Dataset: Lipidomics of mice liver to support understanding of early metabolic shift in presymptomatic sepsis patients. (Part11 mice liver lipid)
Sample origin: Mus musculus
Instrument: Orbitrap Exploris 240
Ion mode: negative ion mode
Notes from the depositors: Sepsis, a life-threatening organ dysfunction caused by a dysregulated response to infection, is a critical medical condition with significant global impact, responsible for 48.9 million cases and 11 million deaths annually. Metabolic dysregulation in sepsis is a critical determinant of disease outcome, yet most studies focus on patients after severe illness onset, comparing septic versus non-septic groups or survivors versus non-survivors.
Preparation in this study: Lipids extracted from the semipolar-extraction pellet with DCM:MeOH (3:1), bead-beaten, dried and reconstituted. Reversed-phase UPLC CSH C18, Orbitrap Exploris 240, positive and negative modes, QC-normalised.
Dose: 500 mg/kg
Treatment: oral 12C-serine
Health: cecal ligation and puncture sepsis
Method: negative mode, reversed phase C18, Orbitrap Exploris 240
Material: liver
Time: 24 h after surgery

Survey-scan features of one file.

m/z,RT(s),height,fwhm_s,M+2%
818.066,391,2.4e5,5,86
876.574,391,2.2e5,9,18
847.534,391,1.4e5,7,17
755.175,391,1.3e5,5,35
838.560,391,1.1e5,10,-
553.233,391,1.1e5,7,-
775.066,391,7.0e4,3,-
924.483,391,5.4e4,9,-
808.037,391,5.1e4,5,-
796.513,392,8.2e4,6,-
598.374,392,7.2e4,7,-
563.261,392,5.5e4,5,-
774.504,393,2.3e5,7,12
1066.478,393,7.3e4,8,-
366.910,393,6.0e4,29,-
852.508,393,5.8e4,10,-
639.128,393,1.8e5,6,41
555.230,393,1.1e5,7,-
839.562,393,8.3e4,7,-
930.502,394,1.8e5,8,17
808.533,394,9.0e4,6,-
790.553,394,7.0e4,9,-
858.502,394,6.5e4,7,-
1128.449,394,5.4e4,13,-
790.512,395,1.3e5,8,-
936.520,395,1.1e5,7,-
999.493,395,7.0e4,8,-
918.499,395,5.9e4,7,-
739.539,395,5.4e4,6,-
274.960,396,1.1e5,22,-
228.846,396,7.1e4,17,-
624.205,396,6.3e4,6,-
486.882,396,5.9e4,21,-
489.828,396,5.2e4,9,-
590.196,397,1.4e5,8,98
343.995,397,1.4e5,21,-
856.533,397,1.1e5,8,-
638.833,397,9.4e4,7,-
560.211,397,9.2e4,7,-
272.959,397,6.4e4,6,-
